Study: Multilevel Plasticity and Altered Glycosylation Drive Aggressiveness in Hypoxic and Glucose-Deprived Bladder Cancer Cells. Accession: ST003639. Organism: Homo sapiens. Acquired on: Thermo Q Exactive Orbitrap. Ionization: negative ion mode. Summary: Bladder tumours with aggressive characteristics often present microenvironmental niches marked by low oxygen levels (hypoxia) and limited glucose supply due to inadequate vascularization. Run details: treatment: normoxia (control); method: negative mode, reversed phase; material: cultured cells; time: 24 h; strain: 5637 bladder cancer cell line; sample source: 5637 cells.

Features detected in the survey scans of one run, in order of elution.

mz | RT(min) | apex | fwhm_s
204.9668 | 7.29 | 4.8e4 | 9
476.2799 | 7.31 | 3.4e5 | 8
293.1405 | 7.31 | 3.0e5 | 9
552.3320 | 7.31 | 7.7e4 | 5
406.9504 | 7.31 | 4.9e4 | 19
315.2551 | 7.34 | 1.3e5 | 5
202.0090 | 7.34 | 6.3e4 | 154
612.3330 | 7.36 | 3.8e5 | 7
285.1204 | 7.36 | 1.6e5 | 7
176.9615 | 7.36 | 1.5e5 | 9
324.0317 | 7.36 | 1.3e5 | 7
369.0856 | 7.36 | 1.2e5 | 5
334.0605 | 7.36 | 9.8e4 | 5
274.9100 | 7.36 | 6.9e4 | 48
195.8552 | 7.38 | 4.7e5 | 266
317.0702 | 7.38 | 3.9e5 | 7
286.9771 | 7.38 | 2.2e5 | 12
316.0734 | 7.38 | 2.0e5 | 7
318.0881 | 7.38 | 1.9e5 | 7
431.0565 | 7.38 | 1.6e5 | 9
279.1610 | 7.38 | 1.6e5 | 7
314.0786 | 7.38 | 1.4e5 | 5
447.0285 | 7.38 | 1.3e5 | 7
315.0760 | 7.38 | 1.2e5 | 5
581.3229 | 7.38 | 1.2e5 | 5
187.8527 | 7.38 | 1.2e5 | 62
422.2692 | 7.38 | 1.1e5 | 16
237.1171 | 7.38 | 8.7e4 | 8
208.8721 | 7.38 | 8.5e4 | 122
189.8491 | 7.38 | 7.1e4 | 120
189.8509 | 7.38 | 6.6e4 | 52
189.8698 | 7.38 | 5.2e4 | 32
762.5681 | 7.38 | 4.2e4 | 8
588.3329 | 7.40 | 5.4e5 | 7
199.8496 | 7.40 | 4.2e5 | 223
535.3538 | 7.40 | 9.7e4 | 8
554.3036 | 7.40 | 7.6e4 | 7
187.9292 | 7.40 | 5.8e4 | 66
146.9713 | 7.40 | 4.5e4 | 21
510.3217 | 7.42 | 3.3e5 | 9
193.8394 | 7.42 | 8.7e4 | 122
229.1813 | 7.42 | 7.7e4 | 16
129.0185 | 7.42 | 5.2e4 | 8
187.8747 | 7.45 | 7.3e4 | 75
175.0176 | 7.45 | 5.7e4 | 52
94.9797 | 7.45 | 4.5e4 | 12
311.2239 | 7.47 | 1.2e5 | 12
132.9955 | 7.47 | 5.0e4 | 8
152.9025 | 7.49 | 2.3e5 | 231
222.8506 | 7.49 | 1.5e5 | 164
464.2796 | 7.49 | 9.5e4 | 5
280.9057 | 7.49 | 5.6e4 | 45
168.8359 | 7.51 | 6.3e5 | 148
452.2799 | 7.51 | 3.5e5 | 8
174.9480 | 7.51 | 1.3e5 | 82
187.8424 | 7.51 | 1.2e5 | 94
311.8770 | 7.51 | 9.9e4 | 115
231.0353 | 7.51 | 6.0e4 | 96
353.8958 | 7.51 | 5.2e4 | 41
167.9367 | 7.51 | 4.3e4 | 8
296.8836 | 7.53 | 8.6e4 | 111
183.1024 | 7.53 | 6.4e4 | 203
273.0667 | 7.53 | 6.1e4 | 100
502.8602 | 7.53 | 5.9e4 | 14
313.2396 | 7.53 | 5.8e4 | 15
440.8168 | 7.53 | 5.4e4 | 17
310.9033 | 7.53 | 4.7e4 | 32
552.3326 | 7.56 | 2.8e5 | 8
278.9082 | 7.56 | 1.1e5 | 117
174.9494 | 7.56 | 1.0e5 | 42
187.8695 | 7.56 | 8.8e4 | 8
557.3228 | 7.58 | 2.2e5 | 7
530.3037 | 7.58 | 2.1e5 | 7
221.0822 | 7.58 | 5.9e4 | 140
135.9122 | 7.60 | 2.0e5 | 444
174.8287 | 7.60 | 1.9e5 | 148
308.9080 | 7.60 | 7.6e4 | 111
208.9535 | 7.60 | 5.6e4 | 16
174.9313 | 7.60 | 5.1e4 | 25
526.2956 | 7.62 | 4.6e5 | 7
323.2237 | 7.62 | 2.1e5 | 8
156.8950 | 7.62 | 1.1e5 | 193
191.9287 | 7.62 | 6.4e4 | 11
452.3156 | 7.64 | 1.9e5 | 11
317.2131 | 7.64 | 1.3e5 | 8
246.8870 | 7.64 | 1.1e5 | 205
130.9653 | 7.64 | 5.4e4 | 17
614.3484 | 7.66 | 2.7e5 | 7
259.9344 | 7.66 | 2.3e5 | 199
226.9093 | 7.66 | 8.1e4 | 103
217.8779 | 7.66 | 6.5e4 | 16
353.8712 | 7.66 | 6.5e4 | 26
311.8585 | 7.66 | 6.2e4 | 8
339.8396 | 7.66 | 6.2e4 | 9
173.8854 | 7.66 | 5.4e4 | 16
245.9848 | 7.69 | 4.9e5 | 114
172.8297 | 7.69 | 4.7e5 | 146
257.2129 | 7.69 | 8.7e4 | 7
192.9287 | 7.69 | 6.7e4 | 73
193.9502 | 7.69 | 5.7e4 | 17
